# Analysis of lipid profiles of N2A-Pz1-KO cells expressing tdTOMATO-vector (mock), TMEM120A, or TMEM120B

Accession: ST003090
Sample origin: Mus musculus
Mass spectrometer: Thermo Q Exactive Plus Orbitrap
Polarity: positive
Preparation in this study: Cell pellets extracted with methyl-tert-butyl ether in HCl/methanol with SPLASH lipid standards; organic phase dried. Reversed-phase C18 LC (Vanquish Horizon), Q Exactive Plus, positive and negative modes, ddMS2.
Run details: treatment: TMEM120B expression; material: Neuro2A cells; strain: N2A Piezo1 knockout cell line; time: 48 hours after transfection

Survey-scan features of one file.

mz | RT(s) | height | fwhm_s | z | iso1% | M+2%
920.8990 | 1044 | 1.4e6 | 13 | 1 | 73 | 25
862.8208 | 1046 | 1.2e7 | 12 | 1 | 63 | 20
867.7760 | 1046 | 1.2e6 | 13 | 1 | 61 | 19
680.6318 | 1048 | 2.7e6 | 17 | - | - | -
462.3418 | 1048 | 8.2e5 | 218 | - | - | -
642.6174 | 1049 | 1.1e6 | 11 | 1 | 51 | -
369.3512 | 1050 | 1.4e8 | 12 | 1 | 30 | 4
675.6766 | 1051 | 3.0e7 | 11 | 1 | 50 | 12
860.8891 | 1051 | 8.6e5 | 10 | 1 | 54 | 20
668.6331 | 1051 | 1.6e7 | 12 | 1 | 51 | 12
888.8364 | 1051 | 2.0e6 | 17 | 1 | 67 | -
674.6705 | 1051 | 1.9e6 | 11 | - | - | -
681.6352 | 1051 | 1.3e6 | 17 | - | - | -
703.7078 | 1051 | 1.0e6 | 16 | 1 | 54 | 15
448.3263 | 1052 | 9.8e5 | 346 | - | - | -
880.8313 | 1053 | 3.9e6 | 11 | 1 | 63 | -
673.5882 | 1054 | 1.5e6 | 16 | - | - | -
906.8468 | 1054 | 6.3e6 | 11 | 1 | 65 | 21
850.8207 | 1056 | 1.1e6 | 12 | - | - | -
932.8625 | 1058 | 4.3e6 | 12 | 1 | 68 | 22
958.8780 | 1061 | 1.2e6 | 13 | 1 | 75 | 28
821.7947 | 1065 | 8.3e5 | 10 | 1 | 59 | -
908.8988 | 1065 | 1.0e6 | 11 | 1 | 70 | 24
922.9146 | 1065 | 9.6e5 | 11 | 1 | 66 | 23
838.8211 | 1066 | 1.3e7 | 11 | 1 | 59 | 19
843.7762 | 1066 | 1.5e6 | 12 | 1 | 57 | 17
565.5547 | 1068 | 1.7e6 | 12 | 1 | 41 | 10
864.8366 | 1069 | 1.8e7 | 12 | 1 | 61 | 20
934.9144 | 1070 | 1.1e6 | 12 | 1 | 72 | 26
948.9301 | 1070 | 1.1e6 | 12 | - | - | -
869.7915 | 1070 | 2.0e6 | 13 | 1 | 62 | 19
591.5702 | 1071 | 8.8e5 | 13 | - | - | -
892.8607 | 1071 | 1.9e6 | 13 | - | - | -
890.8520 | 1074 | 8.0e6 | 13 | 1 | 65 | -
895.8071 | 1074 | 1.0e6 | 14 | 1 | 64 | 22
908.8626 | 1079 | 2.0e6 | 11 | 1 | 65 | -
916.8676 | 1079 | 1.4e6 | 16 | 1 | 67 | -
696.6641 | 1081 | 1.3e6 | 11 | 1 | 55 | 9
934.8783 | 1083 | 3.3e6 | 12 | 1 | 68 | 24
960.8938 | 1084 | 2.4e6 | 12 | 1 | 69 | 26
871.8075 | 1094 | 1.3e6 | 11 | 1 | 62 | 19
866.8524 | 1095 | 7.5e6 | 11 | 1 | 61 | 19
892.8679 | 1098 | 9.5e6 | 12 | 1 | 64 | 22
897.8228 | 1099 | 1.5e6 | 13 | 1 | 63 | 21
918.8833 | 1101 | 4.5e6 | 13 | 1 | 66 | 28
936.8943 | 1110 | 1.5e6 | 11 | 1 | 67 | 22
962.9098 | 1113 | 2.6e6 | 12 | 1 | 66 | 24
988.9254 | 1115 | 1.6e6 | 14 | 1 | 71 | 27
894.8840 | 1128 | 3.5e6 | 11 | 1 | 65 | 21
920.8995 | 1130 | 5.1e6 | 13 | 1 | 66 | 22
925.8545 | 1130 | 1.0e6 | 13 | 1 | 66 | -
946.9149 | 1133 | 2.3e6 | 13 | 1 | 70 | -
990.9415 | 1146 | 1.4e6 | 12 | 1 | 72 | 27
369.3512 | 1153 | 1.6e6 | 12 | 1 | 30 | 4
922.9155 | 1163 | 1.8e6 | 12 | 1 | 65 | 24
948.9309 | 1166 | 2.5e6 | 13 | 1 | 68 | 26
974.9465 | 1169 | 1.0e6 | 15 | 1 | 72 | 32
369.3513 | 1196 | 1.2e6 | 12 | 1 | 29 | 5
976.9627 | 1207 | 1.0e6 | 14 | 1 | 71 | -
